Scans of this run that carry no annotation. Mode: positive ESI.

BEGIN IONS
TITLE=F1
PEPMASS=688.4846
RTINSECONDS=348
686.4506 100
686.9512 42
186.1232 27
117.0869 22
244.1626 18
215.1429 15
175.1304 14
115.0719 12
273.1861 12
563.3754 11
389.2509 11
505.3372 9
302.2096 8
206.1401 8
157.0992 7
360.2532 7
81.0267 7
313.2022 7
685.4604 7
99.0749 7
447.2991 6
233.1755 6
448.3037 6
185.1110 6
685.5131 5
331.2276 5
101.0928 4
679.4552 4
END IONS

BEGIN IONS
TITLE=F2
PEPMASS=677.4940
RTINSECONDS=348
365.1364 100
337.1063 40
175.1314 32
137.1053 29
117.0879 23
366.1396 23
233.1726 19
108.0821 16
204.1537 16
262.2016 12
115.0715 12
675.4443 10
166.1272 9
338.1096 7
176.1319 7
101.0936 6
291.2129 6
157.1251 5
425.3088 4
367.2672 4
87.0372 4
302.2241 4
541.3965 4
674.4671 3
133.0833 3
249.2272 3
367.1483 3
END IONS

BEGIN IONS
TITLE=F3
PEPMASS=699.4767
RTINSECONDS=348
699.4734 100
697.4999 3
244.1670 3
697.4263 3
186.1271 2
337.1078 2
696.5384 2
117.0900 2
341.3513 2
423.3684 2
696.9996 2
697.3766 2
654.0583 2
447.2910 2
177.1306 2
688.4690 1
108.0811 1
233.1805 1
695.5765 1
696.4973 1
292.2202 1
446.9594 1
185.1092 1
188.0984 1
684.8496 1
165.1218 1
215.1317 1
221.1395 1
END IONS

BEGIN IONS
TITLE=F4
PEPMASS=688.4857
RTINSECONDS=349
686.4501 100
686.9520 64
157.1012 20
186.1210 20
447.2932 15
117.0857 15
389.2578 15
81.0244 14
244.1661 14
175.1280 12
215.1430 12
233.1729 11
505.3398 11
621.4108 11
243.1557 10
563.3806 10
302.2053 9
331.2100 9
115.0708 9
214.1362 8
99.0739 7
685.4797 7
234.1769 6
688.4804 6
295.0033 5
231.1626 5
679.4627 5
185.1199 4
END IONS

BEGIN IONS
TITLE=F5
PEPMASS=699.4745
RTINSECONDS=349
699.4739 100
186.1216 5
696.4864 4
696.9988 4
697.4860 4
215.1429 3
697.5839 3
387.2332 3
696.5372 3
273.1881 2
175.1268 2
619.1957 2
695.2984 2
267.1642 1
227.1294 1
248.9068 1
569.4059 1
667.2141 1
301.2018 1
401.2109 1
237.0876 1
262.1260 1
494.3830 1
639.9294 1
695.5433 1
137.1317 1
563.3820 1
END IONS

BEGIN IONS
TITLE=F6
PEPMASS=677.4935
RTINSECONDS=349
365.1355 100
337.1068 57
117.0865 30
175.1310 28
366.1362 17
115.0726 15
108.0802 15
233.1730 15
675.4821 11
291.2164 10
195.1476 10
204.1524 10
425.3091 8
159.1356 7
137.1056 6
262.1994 5
675.4484 5
157.1232 5
166.1222 5
87.0378 5
215.1705 5
674.4682 5
101.0928 4
338.1226 4
146.1115 4
224.1745 4
99.0791 3
243.0991 3
END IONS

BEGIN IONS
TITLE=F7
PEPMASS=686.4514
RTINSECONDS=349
686.4496 100
185.1152 34
115.0719 32
186.1236 29
302.2099 26
215.1445 26
447.2886 26
175.1329 25
505.3372 25
244.1657 22
273.1870 22
157.0978 18
389.2521 18
133.0818 16
561.3573 16
331.2143 16
117.0894 14
563.3779 14
621.4230 13
684.4544 12
564.3801 12
214.1347 12
243.1619 12
390.2588 11
387.2313 11
177.1184 10
683.5204 10
81.0248 9
END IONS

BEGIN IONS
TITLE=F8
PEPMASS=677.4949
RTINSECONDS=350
365.1372 100
337.1068 46
175.1299 22
233.1749 21
366.1384 14
137.1022 13
115.0743 13
117.0878 13
204.1537 12
87.0389 11
675.4857 10
173.1163 8
675.4416 8
291.7195 7
108.0818 6
81.0638 6
99.0760 6
338.1025 5
291.2145 5
176.1364 5
366.1844 5
157.1237 5
262.1954 5
657.5059 5
425.3110 5
674.4626 5
339.1135 4
292.2384 4
END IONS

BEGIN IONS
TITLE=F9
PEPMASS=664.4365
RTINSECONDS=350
664.4353 100
662.4413 27
661.4620 14
133.0814 10
438.7924 9
661.4082 8
291.2155 7
439.2946 7
661.9611 7
233.1720 7
87.0399 7
351.7401 7
117.0873 6
458.3190 6
172.1050 5
255.1564 5
186.1246 5
234.1785 5
214.1154 5
645.4813 5
144.0722 5
152.0825 5
155.1007 5
166.0927 5
352.1315 5
365.1881 5
495.2584 5
311.2942 4
END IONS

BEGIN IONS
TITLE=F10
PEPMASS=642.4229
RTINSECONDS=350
642.4270 100
337.1028 15
325.1987 8
108.0807 8
639.9211 7
117.0883 7
640.4321 7
175.1352 5
639.4298 5
195.1479 4
99.0762 4
267.1238 4
276.1598 4
314.2745 3
367.2775 3
613.0226 3
631.9727 3
640.9217 3
421.2444 3
627.4443 3
249.1494 3
123.0894 3
137.1055 3
155.1040 3
298.3109 3
327.2808 3
127.0736 3
200.1334 3
END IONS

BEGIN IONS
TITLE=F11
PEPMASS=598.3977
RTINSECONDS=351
598.3973 100
595.9182 5
596.4180 4
596.4699 4
423.3475 3
595.3606 3
87.0383 3
174.1098 3
587.9131 3
177.1109 3
312.2959 2
232.1272 2
381.2344 2
596.3553 2
97.0976 2
443.3503 2
108.0820 2
93.0664 2
439.3587 2
577.4744 2
595.5585 2
521.2673 2
144.0703 2
156.1006 2
336.7499 2
437.3688 2
105.0670 2
233.1881 2
END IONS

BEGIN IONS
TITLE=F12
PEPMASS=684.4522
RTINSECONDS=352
684.4514 100
680.9418 20
681.4423 17
681.5214 13
680.9785 12
115.0689 10
371.1006 9
255.1569 8
561.3508 8
295.0179 7
387.2418 7
497.3701 7
619.4141 7
117.0854 7
682.5160 7
252.1471 7
313.2795 7
338.1032 7
447.2970 7
679.4498 6
324.3501 6
175.1220 6
214.1404 6
682.4515 6
325.2543 6
667.4815 6
315.2861 6
79.0502 5
END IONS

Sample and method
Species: Homo sapiens
Acquired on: maXis
Study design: Pilot drug metabolism study in healthy human volunteers who received drugs used for CYP phenotype measurement. Urine, fecal and skin samples were collected and analysed by LC-MS, with blood samples at timed points after dosing.
Material: skin
Clinical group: healthy
Project: DrugMetabolism
